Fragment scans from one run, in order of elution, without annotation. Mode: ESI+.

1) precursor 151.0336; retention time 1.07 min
>25%: 128.0197, 118.0348, 146.0298, 105.0029, 123.0136, 86.9922, 100.0242, 68.9809
<25%: 110.0064, 125.0132, 82.0142, 148.0265, 129.0225, 147.0318, 111.0090, 69.9828, 83.0167, 100.9774, 106.0047, 87.9954, 101.0249, 124.0159, 61.0879, 127.8416, 146.1191, 146.0498, 88.9870, 65.9992, 66.0353, 96.9886, 130.0153, 120.0319, 119.0372, 66.0195, 112.0085, 118.0585

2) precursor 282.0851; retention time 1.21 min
>25%: 183.0502, 192.0549, 147.0382, 162.0439, 174.0437, 73.0280
<25%: 143.0178, 85.0272, 184.0481, 82.9977, 193.0531, 111.0025, 153.0394, 203.0407, 113.0080, 101.0073, 165.0362, 119.0193, 155.0214, 79.0207, 221.0507, 161.0290, 175.0424, 99.0423, 131.0170, 148.0320, 145.0155, 167.0172, 146.0512, 156.0462, 263.0589, 144.0325, 94.9971, 160.0438, 94.0168, 111.0287

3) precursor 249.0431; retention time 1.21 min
>25%: 129.0028, 147.0140, 189.0249, 113.0072, 143.0188, 111.0035, 82.9968, 161.0297, 123.0027, 101.0075, 141.0027
<25%: 119.0203, 171.0135, 130.0037, 177.0257, 159.0123, 165.0275, 190.0213, 221.0475, 219.0351, 249.0416, 102.0063, 155.0185, 203.0450, 105.0094, 133.0553, 127.0062, 53.0457, 144.0187, 85.0271, 121.0218, 162.0294, 127.0293, 138.0253, 185.0086, 85.0125

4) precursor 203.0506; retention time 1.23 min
>25%: 203.0535, 161.0296, 119.0179, 131.0196
<25%: 143.0184, 128.0227, 149.0200, 101.9701, 138.0193, 158.0339, 68.9888, 137.0291, 162.0281, 70.0665, 133.0064, 137.0161, 132.0179, 122.0888, 101.0091, 73.9959, 144.0334, 147.0390, 181.0182, 153.0224, 163.0234, 80.0037, 174.0272, 155.0463

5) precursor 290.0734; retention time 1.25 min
>25%: 200.0438, 191.0378, 98.9753, 155.0270, 98.0126, 122.9248
<25%: 182.0325, 113.0055, 170.0340, 110.9737, 179.0359, 161.0300, 206.8855, 123.0176, 209.0503, 256.9933, 125.0553, 137.9942, 158.9978, 198.9763, 138.0242, 130.0086, 145.0357, 131.0159, 131.0332, 165.0316, 184.0876, 125.0160, 145.0510, 141.9619, 189.0225, 101.0070, 172.0298, 73.0279, 108.9541, 201.0389

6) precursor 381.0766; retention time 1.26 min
>25%: 381.0819
<25%: 201.0249, 219.0270, 203.0528, 124.9895, 220.0284, 238.0318, 153.0256, 110.9741, 190.0122, 274.0462, 200.0505, 232.0393, 272.0484, 177.0317, 221.0649

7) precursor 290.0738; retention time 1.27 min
>25%: 200.0446, 191.0405, 98.9752
<25%: 122.9253, 155.0288, 182.0327, 170.0348, 128.9837, 116.9872, 170.9938, 173.0276, 97.0266, 110.9741, 85.0285, 107.0172, 110.0142, 127.0365, 97.0527, 193.0392, 187.0325, 122.9793, 145.0431, 121.0065, 131.0199, 188.0356, 202.0392, 61.0270, 101.0216, 153.0318, 246.0395, 57.0384, 128.0242, 152.0234, 164.0076, 67.0132, 144.9576

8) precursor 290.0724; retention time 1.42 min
>25%: 200.0435, 191.0386
<25%: 155.0276, 61.0284, 98.9764, 170.0347, 182.0300, 161.0278, 128.0232, 174.9687, 119.0173, 153.0393, 152.0231, 80.0103, 132.9565, 110.9780, 145.0475, 110.0142, 179.0395, 209.0439, 201.0703, 70.0356, 85.0306, 191.0638, 97.0320, 128.9886, 158.0196, 219.0233, 127.0377, 167.0245, 202.0411, 193.0364, 87.9526, 117.9896, 139.0165, 169.0291

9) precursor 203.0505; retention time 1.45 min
>25%: 203.0544
<25%: 75.0452, 111.0313, 126.0520, 158.0290, 190.9862, 172.0230, 82.0391, 175.0461, 141.0993, 60.0432, 101.0110, 161.0288, 71.0039, 69.0320, 126.0757, 143.0310

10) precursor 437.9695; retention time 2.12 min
>25%: 201.9563, 219.9660, 393.9815, 145.9641, 131.9491, 101.9769, 173.9590
<25%: 149.9588, 115.9538, 347.9755, 155.9507, 303.9893, 158.9731, 83.9648, 129.9714, 213.9947, 205.9517, 142.9530, 147.9830, 199.0080, 130.9772, 329.9673, 163.9763, 304.9917, 85.9436, 112.9678, 358.9649, 199.9584, 141.9446, 242.9954, 102.9658, 150.9721, 187.9377, 200.9852, 72.9384, 91.9548

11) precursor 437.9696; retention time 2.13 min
>25%: 201.9545, 131.9501, 219.9671, 155.9511, 187.9405, 129.9708, 158.9733, 149.9601, 393.9861, 145.9664, 143.9854
<25%: 87.9595, 173.9586, 303.9858, 213.9897, 347.9784, 143.9518, 101.9768, 130.9799, 115.9550, 329.9691, 117.9335, 191.9718, 263.9527, 157.9652, 72.9379, 148.9885, 394.9861, 90.9469, 168.9701, 102.9481, 331.9872, 132.9580, 107.9476, 199.0043, 100.9418

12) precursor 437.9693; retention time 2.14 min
>25%: 201.9553, 219.9668, 131.9507, 145.9650, 115.9557, 393.9847, 173.9599, 187.9389, 132.9569, 90.9467, 149.9602, 156.9569, 155.9486
<25%: 87.9595, 176.9823, 347.9795, 83.9662, 129.9725, 329.9690, 143.9899, 191.9716, 157.9668, 205.9494, 101.9748, 72.9364, 112.9680, 142.9518, 168.9701, 285.9760, 69.9492, 246.9554, 165.9955, 174.9673, 148.9760, 148.9911, 159.9422

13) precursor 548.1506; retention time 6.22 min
>25%: 372.0976, 85.0277
<25%: 145.0486, 229.0160, 109.0266, 247.0273, 373.0990, 228.0094, 191.0696, 127.0401, 391.0978, 87.0336, 205.0460, 277.0671, 427.0190, 219.0177, 173.0594, 81.0326, 265.0381, 227.0043, 219.0631, 313.0345, 391.0714, 152.0241, 71.0490, 277.0381, 200.9996, 175.0741, 409.0841, 289.0406, 115.0422, 163.0577, 97.0266, 198.9896, 202.0076, 271.0266

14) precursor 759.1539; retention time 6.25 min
>25%: 407.0414, 302.9935, 435.0552, 341.0100, 597.1103
<25%: 408.0462, 598.1135, 260.9853, 417.0406, 272.9936, 305.0094, 261.9929, 331.0315, 569.0945, 303.9978, 759.1609, 281.0126, 319.0054, 321.0106, 329.0088, 449.0584, 216.9808, 405.0334, 315.0025, 353.0113, 262.9975, 436.0584, 371.0248, 273.9935, 287.0024, 271.9849, 599.1062, 330.0233, 354.0149, 365.0339, 409.0555

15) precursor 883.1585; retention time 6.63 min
>25%: 153.0177, 271.0612, 393.0983, 123.0432, 409.0907, 410.0925
<25%: 287.0540, 259.0606, 247.0538, 421.0858, 284.0626, 139.0341, 154.0220, 272.0670, 283.0695, 563.1200, 883.1656, 273.0999, 303.0494, 140.0411, 299.0571, 412.1131, 231.0332, 245.0432, 711.1415, 712.1428, 579.1298, 713.1302, 435.1192, 448.0687, 230.0484, 273.0041, 444.0996, 394.0963, 565.1389, 152.0420

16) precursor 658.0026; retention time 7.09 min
>25%: 658.0048
<25%: 374.9695, 384.9748, 655.9758, 510.9936, 392.9862, 393.9994, 583.9958, 559.9939, 656.0292, 556.9993

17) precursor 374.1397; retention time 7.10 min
>25%: 149.0229, 177.0538
<25%: 150.0242, 195.0620, 166.0086, 172.1308, 359.0378, 180.0900, 119.0501

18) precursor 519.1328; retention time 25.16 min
>25%: 281.0524, 299.0630, 415.0396, 221.0858, 147.0673, 149.0446, 326.9663, 282.0528, 503.1038
<25%: 73.0464, 265.0155, 266.9998, 299.1364, 461.3839, 284.0281, 327.9659, 122.0844, 167.0566, 125.0959, 167.0777, 135.0776, 300.0653, 416.0360, 225.0458, 281.1097, 389.2160, 328.9579, 345.9710, 150.0436, 341.0142, 344.9757, 69.0677, 268.0029, 250.9915, 366.0807, 148.0674

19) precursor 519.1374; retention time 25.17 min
>25%: 281.0493, 73.0460, 299.0631, 147.0649, 415.0355
<25%: 149.0454, 225.0443, 283.0476, 341.0168, 91.0590, 417.0352, 167.0572, 221.0820, 301.0623, 169.0552, 503.1037, 327.9924, 385.8883, 300.0611, 326.9610, 416.0338, 265.0111, 99.0808, 417.1325, 504.1130, 239.0989, 344.9815, 226.0445, 285.0108, 282.0520, 248.9882, 191.0097, 223.0743, 346.9720, 359.0324, 360.0157

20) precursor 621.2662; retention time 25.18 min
>25%: 621.2723, 561.2517, 533.2578
<25%: 562.2522, 593.2806, 475.2153, 474.2087, 594.2698, 534.2584, 447.2161, 474.2430, 446.2107, 419.2640, 589.2399, 546.4843, 477.1904, 502.2274, 463.2038, 155.0401, 519.1974, 493.2066, 487.2167, 476.2284, 461.1132, 412.1451, 461.1999, 543.2552, 157.0853, 313.7231, 384.1689, 301.1530, 341.3208, 460.2010, 474.0398, 611.6362, 101.1125

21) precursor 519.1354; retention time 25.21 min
>25%: 281.0501, 73.0462, 299.0627, 147.0652, 149.0443, 415.0391
<25%: 167.0557, 416.0397, 221.0844, 239.0909, 282.0499, 341.0260, 223.0641, 265.0195, 344.9712, 503.1073, 207.0312, 300.0668, 283.0503, 359.0288, 150.0448, 298.0829, 63.8875, 90.9996, 326.9690, 285.7926, 168.0574, 327.9707, 57.0705, 91.0570, 148.8982, 123.1157, 345.9792, 471.0043, 356.0934, 270.1995

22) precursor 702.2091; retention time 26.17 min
>25%: 371.1003, 281.0532, 73.0454, 285.0100, 445.1144, 266.9993, 359.0307, 341.0181, 223.0628, 299.0634, 356.0703, 355.0731, 372.1049, 149.0470, 224.0612, 297.0775
<25%: 429.0906, 91.0568, 373.1025, 167.0517, 282.0467, 446.1131, 430.0897, 342.0214, 241.0724, 342.0572, 225.0484, 225.0722, 159.0518, 315.0923, 134.0909, 432.0897, 185.1348, 343.0164, 147.0712, 150.0447

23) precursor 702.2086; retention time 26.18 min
>25%: 371.1031, 73.0468, 445.1189, 281.0514, 355.0687, 372.1030, 223.0651, 341.0159, 147.0660, 430.0894, 299.0595, 225.0471, 373.0943, 285.0121
<25%: 224.0656, 356.0665, 297.0803, 429.0875, 207.0339, 267.0023, 282.0551, 446.1265, 167.0533, 208.0341, 357.0728, 344.9829, 74.0466, 342.0108, 147.1290, 66.9775, 350.9236, 226.0350, 214.0490, 344.0093, 267.9968, 315.1038

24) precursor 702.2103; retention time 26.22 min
>25%: 371.1017, 73.0468, 223.0628, 355.0689, 281.0499, 266.9992, 445.1180, 341.0157, 429.0898, 372.1021, 446.1255, 299.0604
<25%: 149.0446, 225.0449, 356.0700, 282.0505, 297.0825, 285.0081, 207.0340, 373.1002, 147.0633, 167.0571, 360.0295, 447.1180, 359.0280, 300.0620, 357.0651, 268.9952, 221.0843, 286.0121, 343.0168, 208.0331, 430.0833, 301.0586, 149.0603, 342.0192

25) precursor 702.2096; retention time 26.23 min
>25%: 355.0687, 223.0632, 371.1006, 281.0500, 341.0178, 266.9983, 445.1187, 372.1008, 299.0617, 297.0829, 73.0466, 207.0321, 285.0078, 429.0908, 356.0711, 147.0658, 342.0189, 446.1223
<25%: 149.0446, 282.0540, 225.0439, 447.1155, 167.0543, 373.0974, 267.9983, 430.0928, 359.0293, 361.0282, 298.0854, 91.0571, 343.0140, 283.0512, 300.0647, 357.0678, 224.0614, 287.0029

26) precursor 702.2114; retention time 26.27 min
>25%: 371.1012, 355.0701, 223.0644, 281.0520, 445.1189, 73.0465, 341.0184, 266.9987, 372.1005, 429.0879, 207.0322, 299.0604, 356.0708
<25%: 297.0803, 149.0444, 446.1208, 285.0104, 224.0632, 167.0550, 373.0989, 91.0572, 225.0426, 357.0673, 447.1160, 282.0533, 430.0891, 268.0002, 342.0196, 359.0274, 431.0904, 147.0663, 283.0468, 374.0973, 343.0159, 298.0825, 360.0280

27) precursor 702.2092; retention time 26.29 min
>25%: 371.1003, 223.0630, 355.0695, 266.9999, 73.0464, 281.0502, 445.1196, 372.1015, 341.0181, 429.0897
<25%: 299.0640, 149.0444, 356.0720, 207.0322, 285.0090, 297.0811, 167.0542, 91.0568, 447.1176, 373.0982, 446.1217, 147.0638, 225.0432, 267.9993, 359.0276, 357.0671, 282.0514, 224.0644, 342.0155, 430.0859, 283.0513, 300.0598, 431.0843, 286.0109, 74.0476, 519.1431

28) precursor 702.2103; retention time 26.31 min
>25%: 371.1010, 223.0641, 355.0701, 281.0519, 266.9987, 73.0463, 445.1201, 341.0175, 429.0873, 297.0824, 372.1028, 285.0102
<25%: 356.0699, 299.0601, 359.0268, 167.0547, 207.0326, 446.1215, 149.0452, 357.0665, 267.9994, 91.0573, 147.0660, 373.0982, 430.0905, 225.0434, 282.0513, 447.1147, 224.0641, 342.0165, 300.0644, 268.9955, 283.0484, 221.0846, 225.0643, 301.0628

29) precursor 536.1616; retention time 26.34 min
>25%: 281.0492, 299.0620, 149.0442, 147.0656, 73.0464, 503.1091, 282.0518, 282.2768
<25%: 300.0616, 415.0341, 265.0190, 167.0563, 207.0325, 504.1068, 536.1625, 519.1402, 266.9990, 221.0831, 283.0563, 505.1077, 281.2969, 327.9632, 91.0574, 342.0239, 165.0705, 341.0139, 417.0330, 520.1345, 225.0427, 326.9644, 222.0872, 416.0407, 285.0143, 345.9706, 344.9879, 521.1306

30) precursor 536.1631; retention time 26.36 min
>25%: 299.0628, 281.0506, 282.2772, 149.0446, 147.0661, 282.0520, 503.1091, 73.0470, 415.0332, 519.1396
<25%: 167.0567, 326.9665, 265.0196, 300.0650, 283.0443, 301.0573, 505.1055, 504.1126, 91.0562, 148.0666, 341.0176, 281.2915, 520.1450, 416.0353, 207.0319, 225.0429, 536.1666, 239.0946, 223.0650, 248.9861, 521.1501, 344.9741, 342.0147, 284.0484, 359.0284, 506.1123

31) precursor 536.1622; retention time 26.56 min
>25%: 281.0498, 299.0629, 282.2787, 147.0657, 149.0453, 73.0464, 503.1062, 282.0534, 326.9650
<25%: 207.0315, 281.2938, 415.0340, 344.9771, 505.1063, 167.0560, 504.1120, 221.0847, 265.0229, 149.0618, 283.0497, 223.0634, 327.9646, 225.0397, 519.1395, 416.0399, 283.2829, 91.0572, 521.1369, 148.0672, 536.1605, 520.1364, 341.0208, 345.9714, 301.0578, 74.0505, 92.0570

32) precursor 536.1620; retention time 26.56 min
>25%: 281.0512, 282.2786, 147.0652, 299.0618, 73.0466, 503.1056, 149.0450, 167.0553
<25%: 300.0645, 326.9673, 415.0352, 519.1376, 282.0488, 283.2833, 283.0452, 281.2926, 504.1076, 207.0326, 221.0867, 148.0711, 359.0284, 91.0562, 299.3103, 265.0172, 341.0114, 267.0002, 225.0446, 73.0647, 223.0661, 416.0427, 505.1055, 208.0331, 327.9707, 297.0821, 239.0980, 151.0409

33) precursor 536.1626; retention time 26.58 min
>25%: 281.0511, 282.2788, 147.0657, 282.0507, 299.0612, 149.0445, 503.1093, 73.0464, 326.9662, 504.1089
<25%: 283.0462, 265.0225, 91.0566, 415.0370, 299.3014, 519.1324, 167.0555, 281.2952, 207.0325, 300.0658, 73.0599, 225.0414, 150.0467, 239.0967, 344.9760, 505.1192, 536.1672, 416.0394, 324.9846, 74.0488, 283.2783, 281.0974, 84.9099, 221.0847, 208.0321, 266.9941

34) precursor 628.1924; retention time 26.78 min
>25%: 371.1010, 223.0636, 355.0705, 281.0510, 372.1029, 373.1005, 73.0462
<25%: 445.1202, 297.0839, 266.9987, 207.0322, 149.0444, 285.0126, 299.0611, 225.0416, 429.0910, 224.0645, 356.0707, 446.1218, 341.0176, 91.0572, 147.0649, 357.0667, 167.0593, 267.9999, 298.0892, 447.1105, 74.0471, 208.0310, 286.0074, 342.0182, 89.0589, 374.0975, 268.9960, 282.0511, 278.0080

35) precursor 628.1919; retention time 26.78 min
>25%: 371.0997, 223.0632, 73.0468, 281.0510, 355.0719, 267.0000, 207.0319, 372.1017
<25%: 285.0107, 91.0573, 299.0643, 297.0803, 225.0422, 445.1184, 356.0681, 224.0636, 268.0008, 341.0168, 373.0953, 282.0517, 447.1131, 359.0264, 300.0649, 147.0626, 226.0432, 446.1194, 149.0439, 208.0328, 167.0554, 429.0816, 343.0129, 430.0920, 109.1028, 265.0185, 342.0184, 268.9965

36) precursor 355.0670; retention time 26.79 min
>25%: 73.0470, 91.0571, 355.0691, 267.0038
<25%: 250.9678, 81.0017, 285.0080, 260.0236, 51.9236, 149.0591, 133.0667, 278.9727, 144.0831, 80.0596, 333.7193, 78.9297, 248.9945, 286.0088, 147.0636, 262.0248, 339.0359, 135.1160, 151.1475, 280.9604, 119.0508, 191.1410, 225.0111, 268.9860, 181.0762, 227.1254, 268.0008

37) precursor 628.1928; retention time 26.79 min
>25%: 371.1008, 223.0628, 355.0699, 281.0514, 73.0463, 266.9992, 372.1014, 445.1201
<25%: 207.0318, 285.0101, 299.0615, 297.0819, 356.0691, 224.0621, 429.0890, 225.0425, 373.0993, 341.0161, 359.0274, 225.0581, 446.1194, 282.0512, 91.0568, 300.0625, 149.0458, 267.9972, 283.0544, 357.0694, 286.0066, 226.0432, 221.0847, 343.0130, 74.0489, 268.9941, 339.0399, 358.0708

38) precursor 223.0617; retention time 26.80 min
>25%: 207.0318, 73.0467
<25%: 151.0234, 207.1863, 118.9961, 208.0332, 191.0000, 91.0572, 75.0260, 175.9772, 95.0591, 133.0130, 162.9688, 164.9836, 121.0126, 145.0531, 160.9573, 45.0166, 155.9743, 178.9639, 209.0258, 193.9854, 137.0071, 149.0241, 196.9750, 209.0056, 117.0187, 189.0204, 79.9075, 176.9872, 207.0578, 152.0244, 85.0463, 194.9958, 120.0802, 96.9376

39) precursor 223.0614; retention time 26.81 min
>25%: 207.0321, 208.0326
<25%: 191.0006, 133.0139, 73.0478, 169.0335, 118.9971, 178.9618, 164.9862, 209.0264, 91.0562, 210.0108, 134.0137, 151.0245, 160.9545, 46.0144, 45.0151, 155.0191, 114.9481, 175.9785, 177.9572, 155.9749, 55.0531, 95.0590, 44.9803, 117.0192, 65.0376, 86.9743, 58.0653, 81.0442, 96.0654, 154.9737, 183.9586, 207.1872, 223.0638, 118.9409

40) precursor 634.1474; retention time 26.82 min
>25%: 634.1522
<25%: 301.0635, 357.0700, 372.1050, 373.0977, 374.1031, 283.0559, 281.0491, 73.0453, 75.0462, 223.0645, 135.0815, 430.0818, 208.0336, 75.0576, 415.0316, 358.0690, 431.0768, 311.0269, 359.0652, 228.0390, 302.0631, 287.0095, 355.0635, 375.1039, 391.0947, 431.1059, 91.0577, 150.0442, 89.0584, 268.9917, 269.9944, 270.9957, 304.0866, 344.0093, 150.0625

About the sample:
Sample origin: Nepenthes x ventrata
Mass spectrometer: Bruker Daltonics maXis series
Time: 72 h
Extract: polar (methanol buffer)
Method: diluted 1:10 injection, positive mode
Treatment: fed Drosophila melanogaster
Material: pitcher tissue
Title: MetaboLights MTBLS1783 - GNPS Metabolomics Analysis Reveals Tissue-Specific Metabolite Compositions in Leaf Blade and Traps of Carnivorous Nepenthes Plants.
